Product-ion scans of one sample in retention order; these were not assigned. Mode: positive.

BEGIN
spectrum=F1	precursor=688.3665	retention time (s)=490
质荷比  相对强度
671.413  100
629.510  15
670.436  11
628.649  6
653.531  5
471.297  5
611.460  5
184.038  4
END

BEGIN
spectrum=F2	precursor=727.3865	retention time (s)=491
质荷比  相对强度
669.334  100
727.387  42
613.271  34
369.183  7
END

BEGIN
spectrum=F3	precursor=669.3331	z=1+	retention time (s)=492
质荷比  相对强度
369.184  100
613.271  81
557.208  53
669.335  33
313.121  32
181.027  20
283.110  11
245.095  7
501.146  4
END

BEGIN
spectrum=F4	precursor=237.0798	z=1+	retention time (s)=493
质荷比  相对强度
219.197  100
104.090  19
179.202  12
177.227  10
191.234  8
137.154  8
121.093  6
135.123  6
END

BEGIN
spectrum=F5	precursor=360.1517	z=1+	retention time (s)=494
质荷比  相对强度
343.251  100
311.083  49
315.218  8
328.380  6
318.124  4
155.116  4
99.045  4
END

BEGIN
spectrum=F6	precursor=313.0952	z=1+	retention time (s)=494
质荷比  相对强度
313.097  100
226.044  22
227.040  21
225.043  19
242.039  12
243.035  12
241.039  10
224.028  8
209.029  7
208.033  7
END

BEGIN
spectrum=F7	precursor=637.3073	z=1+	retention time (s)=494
质荷比  相对强度
581.245  100
525.182  39
393.088  16
637.308  14
337.025  6
469.119  5
END

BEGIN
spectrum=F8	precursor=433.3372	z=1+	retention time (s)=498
质荷比  相对强度
205.106  100
206.112  93
163.117  62
223.139  61
373.317  22
162.111  19
133.109  12
191.112  8
204.100  6
372.311  6
END

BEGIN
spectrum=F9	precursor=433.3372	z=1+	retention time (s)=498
质荷比  相对强度
223.147  100
401.331  60
415.422  28
400.383  20
373.313  14
205.089  13
206.113  12
414.404  11
133.119  6
166.063  6
END

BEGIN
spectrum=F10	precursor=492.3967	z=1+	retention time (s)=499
质荷比  相对强度
492.398  100
474.391  26
475.272  26
433.163  17
447.339  16
473.410  10
457.242  8
431.456  7
432.346  7
434.269  6
END

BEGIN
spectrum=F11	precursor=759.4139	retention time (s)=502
质荷比  相对强度
401.210  100
701.359  45
184.074  11
245.095  9
241.063  6
371.200  5
END

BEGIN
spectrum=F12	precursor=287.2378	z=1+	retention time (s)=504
质荷比  相对强度
269.249  100
259.262  25
231.178  10
229.161  9
163.198  6
213.190  6
227.166  6
245.186  5
217.156  5
177.161  4
END

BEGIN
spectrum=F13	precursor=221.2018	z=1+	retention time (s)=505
质荷比  相对强度
203.078  100
179.086  24
175.204  23
163.114  21
193.134  17
177.225  13
161.099  13
125.075  12
204.244  10
113.142  8
END

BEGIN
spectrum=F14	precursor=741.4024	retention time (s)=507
质荷比  相对强度
683.349  100
627.286  29
369.184  11
END

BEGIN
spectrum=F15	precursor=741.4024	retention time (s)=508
质荷比  相对强度
683.405  100
END

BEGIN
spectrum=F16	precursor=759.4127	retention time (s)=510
质荷比  相对强度
401.210  100
701.359  55
283.264  19
284.268  8
245.094  8
241.063  5
371.199  5
END

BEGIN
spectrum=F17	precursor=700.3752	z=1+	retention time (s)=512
质荷比  相对强度
401.214  100
683.532  72
682.383  47
644.264  29
645.323  9
642.642  7
640.300  6
668.392  6
641.503  6
656.330  6
END

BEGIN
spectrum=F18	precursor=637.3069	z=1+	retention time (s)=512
质荷比  相对强度
581.244  100
525.181  38
637.306  16
393.088  16
337.025  7
469.120  4
END

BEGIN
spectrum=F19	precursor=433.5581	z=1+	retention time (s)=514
质荷比  相对强度
133.084  100
114.067  5
END

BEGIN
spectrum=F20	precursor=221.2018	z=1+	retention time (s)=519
质荷比  相对强度
203.115  100
175.187  25
193.135  16
161.189  15
163.213  14
204.141  12
165.202  10
151.179  8
121.161  7
177.226  7
END

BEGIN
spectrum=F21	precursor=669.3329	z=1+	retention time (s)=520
质荷比  相对强度
369.184  100
613.271  94
557.208  56
669.335  42
313.121  32
181.027  18
283.110  12
245.095  8
END

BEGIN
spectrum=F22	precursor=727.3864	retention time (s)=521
质荷比  相对强度
669.386  100
667.591  32
709.516  30
671.385  24
702.888  18
701.841  18
668.471  16
427.353  15
597.408  14
708.699  11
END

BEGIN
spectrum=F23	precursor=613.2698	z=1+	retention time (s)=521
质荷比  相对强度
313.121  100
557.208  86
613.271  38
369.184  28
283.110  13
245.095  9
501.146  9
181.027  7
227.048  5
189.032  4
END

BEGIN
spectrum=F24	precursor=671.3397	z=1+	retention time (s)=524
质荷比  相对强度
614.275  100
370.187  78
369.184  61
558.212  51
615.278  43
671.340  25
313.121  23
181.027  19
314.125  19
371.190  19
END

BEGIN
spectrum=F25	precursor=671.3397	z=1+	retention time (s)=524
质荷比  相对强度
614.379  100
615.196  34
613.729  26
370.192  5
558.226  5
END

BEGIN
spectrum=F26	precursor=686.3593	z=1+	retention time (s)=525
质荷比  相对强度
669.517  100
668.536  42
626.369  15
627.567  13
628.332  12
431.217  12
609.438  11
630.381  9
667.469  9
571.630  7
END

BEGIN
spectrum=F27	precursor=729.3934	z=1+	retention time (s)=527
质荷比  相对强度
671.397  100
669.373  43
670.432  41
711.535  11
614.435  7
644.196  6
613.438  6
267.169  4
END

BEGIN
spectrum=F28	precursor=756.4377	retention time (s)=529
质荷比  相对强度
669.383  100
713.473  39
671.513  32
697.449  31
696.474  27
739.401  26
698.633  20
738.499  20
737.566  19
613.331  18
END

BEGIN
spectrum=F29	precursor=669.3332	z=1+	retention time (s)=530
质荷比  相对强度
369.184  100
613.271  94
557.208  58
669.334  43
313.121  32
181.027  18
283.110  13
245.095  8
END

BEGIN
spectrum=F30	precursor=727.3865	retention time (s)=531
质荷比  相对强度
669.448  100
667.551  33
709.477  24
708.819  19
697.543  14
471.466  13
710.540  12
353.374  11
423.320  11
694.602  10
END

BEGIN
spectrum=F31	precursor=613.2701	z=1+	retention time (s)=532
质荷比  相对强度
313.121  100
557.208  86
613.271  39
369.184  29
283.110  12
245.095  8
501.146  8
181.027  7
227.048  6
189.032  4
END

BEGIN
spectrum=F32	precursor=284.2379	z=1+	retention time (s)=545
质荷比  相对强度
224.257  100
266.167  37
267.148  23
241.182  5
248.146  5
249.238  4
252.206  4
226.199  4
238.231  4
END

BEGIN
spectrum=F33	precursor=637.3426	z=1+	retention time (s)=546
质荷比  相对强度
637.345  100
353.189  96
581.287  89
525.225  22
165.032  13
297.126  11
241.064  7
525.159  6
393.088  4
END

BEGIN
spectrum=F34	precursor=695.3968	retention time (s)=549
质荷比  相对强度
637.344  100
695.397  51
581.281  15
353.189  5
END

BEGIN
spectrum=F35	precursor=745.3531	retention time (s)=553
质荷比  相对强度
727.566  100
702.597  70
701.423  44
728.510  30
685.529  27
687.405  21
726.941  17
660.284  12
615.424  12
709.359  11
END

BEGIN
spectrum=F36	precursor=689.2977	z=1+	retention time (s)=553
质荷比  相对强度
633.236  100
577.172  89
389.148  70
333.085  28
200.990  23
689.299  20
521.110  17
576.178  12
388.154  11
632.241  11
END

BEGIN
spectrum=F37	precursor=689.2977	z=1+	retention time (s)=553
质荷比  相对强度
633.255  100
632.626  84
631.792  14
577.245  6
END

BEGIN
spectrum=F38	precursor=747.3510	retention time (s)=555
质荷比  相对强度
730.434  100
729.754  76
687.507  55
688.471  37
689.494  26
631.331  14
728.609  14
617.530  13
739.026  10
369.375  10
END

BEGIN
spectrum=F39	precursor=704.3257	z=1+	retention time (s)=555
质荷比  相对强度
687.361  100
686.599  10
END

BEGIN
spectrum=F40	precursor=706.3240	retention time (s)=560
质荷比  相对强度
706.334  100
184.074  22
163.181  7
619.916  6
173.938  5
435.425  5
478.274  5
134.077  5
672.877  5
320.769  4
END

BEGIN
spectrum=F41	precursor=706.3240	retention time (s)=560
质荷比  相对强度
689.347  100
646.384  31
688.484  26
671.562  21
663.252  19
647.419  14
621.048  13
577.333  13
649.106  12
605.237  12
END

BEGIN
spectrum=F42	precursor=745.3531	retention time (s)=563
质荷比  相对强度
727.425  100
728.571  40
685.439  22
686.604  14
687.432  12
701.321  10
615.161  9
706.638  7
659.524  6
425.204  6
END

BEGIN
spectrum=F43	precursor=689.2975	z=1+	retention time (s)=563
质荷比  相对强度
633.236  100
577.173  88
389.148  75
333.085  29
200.990  25
632.241  25
576.179  23
689.299  20
521.110  18
388.154  17
END

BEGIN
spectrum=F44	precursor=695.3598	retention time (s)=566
质荷比  相对强度
184.074  100
185.077  13
END

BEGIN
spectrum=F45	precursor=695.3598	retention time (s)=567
质荷比  相对强度
183.987  100
677.290  36
637.372  34
635.171  27
621.414  18
639.326  10
656.907  10
610.215  9
365.183  9
581.275  7
END

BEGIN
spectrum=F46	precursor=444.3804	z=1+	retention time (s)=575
质荷比  相对强度
342.264  100
427.224  44
426.265  17
384.169  7
409.204  6
408.256  5
385.199  4
END

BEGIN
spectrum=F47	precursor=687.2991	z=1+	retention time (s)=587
质荷比  相对强度
631.238  100
575.175  76
387.151  66
687.301  24
331.087  23
198.993  19
519.112  14
632.244  6
END

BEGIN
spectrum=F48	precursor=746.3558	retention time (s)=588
质荷比  相对强度
687.299  100
631.237  91
688.303  55
632.239  37
575.169  20
133.086  13
387.152  11
576.178  6
240.851  5
END

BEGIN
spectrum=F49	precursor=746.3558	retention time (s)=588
质荷比  相对强度
687.399  100
688.393  26
728.613  13
END

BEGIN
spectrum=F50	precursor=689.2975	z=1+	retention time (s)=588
质荷比  相对强度
633.236  100
577.172  88
389.148  69
333.085  29
200.990  23
689.299  20
521.110  18
576.178  17
632.241  17
388.154  14
END

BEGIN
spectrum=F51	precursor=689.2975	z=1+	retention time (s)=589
质荷比  相对强度
633.264  100
632.638  99
631.793  17
577.209  7
END

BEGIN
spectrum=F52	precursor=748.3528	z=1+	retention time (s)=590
质荷比  相对强度
633.236  100
689.298  65
634.238  38
690.303  36
389.146  31
577.174  28
632.242  25
133.087  10
578.177  10
688.303  8
END

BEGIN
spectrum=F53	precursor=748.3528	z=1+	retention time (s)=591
质荷比  相对强度
689.382  100
690.397  22
688.439  19
739.363  5
END

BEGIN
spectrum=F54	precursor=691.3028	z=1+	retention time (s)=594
质荷比  相对强度
634.238  100
578.175  70
390.151  49
635.241  47
389.147  37
579.178  29
200.990  22
577.172  20
333.084  16
334.088  14
END

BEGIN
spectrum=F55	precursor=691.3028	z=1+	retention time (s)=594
质荷比  相对强度
634.325  100
635.144  36
633.617  22
578.187  4
END

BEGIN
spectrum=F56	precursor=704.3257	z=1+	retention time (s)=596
质荷比  相对强度
631.236  100
575.175  48
687.299  48
387.152  40
331.087  8
519.089  6
189.046  6
359.382  5
231.903  5
256.933  5
END

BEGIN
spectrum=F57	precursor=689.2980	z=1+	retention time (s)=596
质荷比  相对强度
633.235  100
577.172  74
389.147  57
632.241  32
689.299  25
576.178  25
333.084  20
388.154  18
200.990  16
387.150  14
END

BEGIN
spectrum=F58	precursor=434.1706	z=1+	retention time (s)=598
质荷比  相对强度
385.125  100
417.016  40
237.122  27
END

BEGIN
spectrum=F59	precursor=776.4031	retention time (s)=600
质荷比  相对强度
689.427  100
688.767  27
759.651  25
758.597  21
691.152  16
716.562  14
687.289  14
744.607  10
625.388  10
673.181  9
END

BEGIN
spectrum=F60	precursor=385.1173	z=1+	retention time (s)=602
质荷比  相对强度
163.061  100
281.052  24
181.072  20
299.062  16
149.045  11
237.080  5
297.047  4
END

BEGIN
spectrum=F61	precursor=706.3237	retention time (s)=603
质荷比  相对强度
689.385  100
646.190  4
END

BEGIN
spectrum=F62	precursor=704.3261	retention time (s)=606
质荷比  相对强度
687.412  100
695.321  77
696.151  19
686.617  17
645.594  7
643.759  6
641.260  5
619.296  5
669.549  5
615.433  5
END

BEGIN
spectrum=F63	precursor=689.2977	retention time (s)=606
质荷比  相对强度
633.235  100
689.298  49
577.171  41
389.147  28
632.240  20
576.178  9
388.153  6
333.085  4
521.111  4
END

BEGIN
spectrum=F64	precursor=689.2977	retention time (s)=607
质荷比  相对强度
633.221  100
632.287  11
671.321  6
577.178  5
END

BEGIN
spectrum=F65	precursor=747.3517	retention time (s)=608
质荷比  相对强度
687.446  100
729.634  68
688.482  46
739.266  38
689.393  33
730.643  27
728.575  15
618.387  12
711.476  10
547.482  9
END

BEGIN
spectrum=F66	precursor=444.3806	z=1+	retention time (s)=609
质荷比  相对强度
427.203  100
426.236  30
341.038  20
359.021  19
384.344  15
401.281  15
386.199  11
324.273  11
409.243  10
408.263  8
END

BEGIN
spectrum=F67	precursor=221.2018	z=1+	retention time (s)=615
质荷比  相对强度
203.144  100
175.204  24
163.130  23
177.161  13
161.010  12
164.145  12
147.109  9
121.156  8
193.181  8
165.122  8
END

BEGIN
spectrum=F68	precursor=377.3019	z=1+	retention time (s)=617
质荷比  相对强度
279.055  100
132.988  64
261.044  61
235.065  53
149.025  41
109.072  36
99.044  33
317.213  32
END

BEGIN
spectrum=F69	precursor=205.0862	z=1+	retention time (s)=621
质荷比  相对强度
149.125  100
187.217  94
177.008  75
163.179  55
161.167  46
144.923  33
111.130  22
135.117  19
159.102  18
147.094  14
END

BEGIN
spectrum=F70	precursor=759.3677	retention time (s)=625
质荷比  相对强度
701.315  100
645.252  60
506.237  27
408.259  20
374.208  20
505.232  19
219.175  18
120.967  17
407.257  14
617.219  11
END

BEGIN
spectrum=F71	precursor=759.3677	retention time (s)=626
质荷比  相对强度
701.351  100
505.323  24
506.192  10
374.187  7
741.575  6
699.532  6
665.648  5
END

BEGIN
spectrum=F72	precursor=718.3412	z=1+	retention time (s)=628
质荷比  相对强度
191.144  100
184.074  69
192.147  40
135.081  16
161.862  6
329.899  6
133.087  5
336.393  5
132.850  5
602.334  5
END

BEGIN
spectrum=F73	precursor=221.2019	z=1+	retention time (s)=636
质荷比  相对强度
203.232  100
175.184  34
163.131  26
161.202  21
137.135  10
204.160  9
165.188  9
147.166  6
151.148  5
135.141  5
END

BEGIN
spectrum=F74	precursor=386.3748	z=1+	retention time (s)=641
质荷比  相对强度
369.228  100
368.274  62
351.396  28
331.265  16
326.130  13
255.136  13
350.339  13
341.261  11
382.422  11
342.310  10
END

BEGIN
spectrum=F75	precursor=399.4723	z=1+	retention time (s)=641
质荷比  相对强度
115.073  100
213.056  71
199.074  58
267.122  27
358.444  14
214.059  12
143.012  11
209.078  10
181.085  9
111.044  9
END

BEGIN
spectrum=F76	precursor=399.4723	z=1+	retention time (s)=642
质荷比  相对强度
299.173  100
311.322  49
381.221  30
199.162  22
255.271  13
353.282  10
115.090  9
382.373  9
339.257  8
267.158  6
END

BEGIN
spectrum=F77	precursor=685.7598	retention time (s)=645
质荷比  相对强度
685.760  100
366.269  36
367.272  2
END

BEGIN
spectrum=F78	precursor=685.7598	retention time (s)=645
质荷比  相对强度
366.255  100
367.257  11
653.840  6
667.790  4
END

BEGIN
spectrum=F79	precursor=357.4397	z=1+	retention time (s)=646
质荷比  相对强度
357.440  100
356.434  14
357.149  9
356.352  1
357.332  1
357.249  1
357.349  1
357.286  1
END

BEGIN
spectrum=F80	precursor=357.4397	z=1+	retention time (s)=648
质荷比  相对强度
339.228  100
269.195  34
297.124  28
311.351  24
340.154  23
283.157  21
209.137  19
225.120  18
321.185  17
197.117  17
END

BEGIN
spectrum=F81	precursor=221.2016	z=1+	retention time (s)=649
质荷比  相对强度
203.137  100
175.181  28
163.206  16
135.150  15
193.049  14
179.135  11
204.177  10
177.230  8
165.206  7
151.194  5
END

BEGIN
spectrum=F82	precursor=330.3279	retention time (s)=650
质荷比  相对强度
313.329  100
312.279  48
270.243  8
207.236  5
END

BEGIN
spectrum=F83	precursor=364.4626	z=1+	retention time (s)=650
质荷比  相对强度
99.044  100
203.054  61
346.209  60
97.065  43
212.000  42
126.029  40
353.809  38
183.064  38
110.038  36
358.129  36
END

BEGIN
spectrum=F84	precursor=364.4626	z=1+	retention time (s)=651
质荷比  相对强度
347.234  100
323.191  68
346.363  58
155.170  57
305.224  34
277.179  28
307.147  27
329.227  18
304.172  16
123.137  16
END

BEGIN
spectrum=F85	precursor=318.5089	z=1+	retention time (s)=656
质荷比  相对强度
109.147  100
143.168  81
301.017  61
230.282  54
108.127  50
216.787  46
157.193  34
206.257  34
283.127  31
181.209  29
END

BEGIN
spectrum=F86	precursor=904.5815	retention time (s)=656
质荷比  相对强度
887.685  100
800.540  31
856.575  28
886.679  7
857.661  7
888.460  5
341.302  5
819.432  4
524.384  4
846.039  4
END

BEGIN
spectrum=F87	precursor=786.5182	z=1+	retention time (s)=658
质荷比  相对强度
786.514  100
728.560  13
768.487  12
769.583  10
636.447  7
727.448  7
701.436  6
637.302  6
311.333  5
741.403  4
END

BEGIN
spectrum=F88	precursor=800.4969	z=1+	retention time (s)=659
质荷比  相对强度
744.587  100
715.329  81
740.579  43
742.361  41
741.649  23
503.180  22
782.568  21
482.319  19
481.225  18
516.354  17
END

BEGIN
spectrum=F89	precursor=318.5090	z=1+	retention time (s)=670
质荷比  相对强度
95.130  100
111.117  86
301.310  27
300.341  24
283.211  21
271.322  13
156.973  12
169.176  11
122.076  9
99.051  8
END

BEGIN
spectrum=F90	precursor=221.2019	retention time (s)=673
质荷比  相对强度
203.155  100
163.145  34
161.209  25
175.126  20
193.132  18
179.221  15
165.009  11
162.111  7
123.134  6
151.194  5
END

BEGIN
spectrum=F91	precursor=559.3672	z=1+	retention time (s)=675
质荷比  相对强度
541.382  100
499.063  77
503.248  73
501.153  47
542.419  47
523.512  34
540.396  29
429.174  25
471.152  21
461.490  17
END

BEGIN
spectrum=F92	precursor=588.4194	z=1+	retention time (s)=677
质荷比  相对强度
571.346  100
570.396  58
569.595  41
553.382  33
528.255  32
501.362  29
530.202  28
503.242  21
531.059  20
415.251  19
END

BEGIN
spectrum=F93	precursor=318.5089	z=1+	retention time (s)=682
质荷比  相对强度
301.183  100
157.155  48
300.261  39
191.241  30
115.047  23
255.162  22
99.101  21
290.284  17
276.205  12
298.797  11
END

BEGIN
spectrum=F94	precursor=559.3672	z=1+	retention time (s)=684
质荷比  相对强度
503.273  100
541.412  29
542.493  17
499.358  9
501.372  8
540.301  5
485.401  5
515.153  5
500.538  4
END

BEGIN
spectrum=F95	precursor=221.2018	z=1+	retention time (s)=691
质荷比  相对强度
203.161  100
175.180  23
163.193  19
179.133  19
193.190  15
203.922  12
133.173  8
165.187  7
95.073  5
185.195  4
END

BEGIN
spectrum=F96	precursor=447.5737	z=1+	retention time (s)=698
质荷比  相对强度
147.099  100
148.103  10
104.071  8
128.082  8
END

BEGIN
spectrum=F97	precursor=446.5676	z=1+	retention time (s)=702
质荷比  相对强度
147.076  100
429.278  23
128.123  12
428.333  11
104.062  8
430.200  7
411.273  6
387.175  4
386.128  4
END

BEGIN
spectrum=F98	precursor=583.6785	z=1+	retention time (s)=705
质荷比  相对强度
565.339  100
525.268  90
523.239  84
566.399  77
219.204  46
495.339  41
455.212  27
551.461  26
395.345  25
469.197  25
END

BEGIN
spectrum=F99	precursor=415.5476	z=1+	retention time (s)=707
质荷比  相对强度
115.069  100
END

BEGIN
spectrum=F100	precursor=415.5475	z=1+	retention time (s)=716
质荷比  相对强度
115.038  100
END

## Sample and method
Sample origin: Homo sapiens
MS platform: LTQ Velos ETD
Method: lipidomics LC-MS/MS positive mode
Clinical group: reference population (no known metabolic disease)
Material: cerebrospinal fluid
Study: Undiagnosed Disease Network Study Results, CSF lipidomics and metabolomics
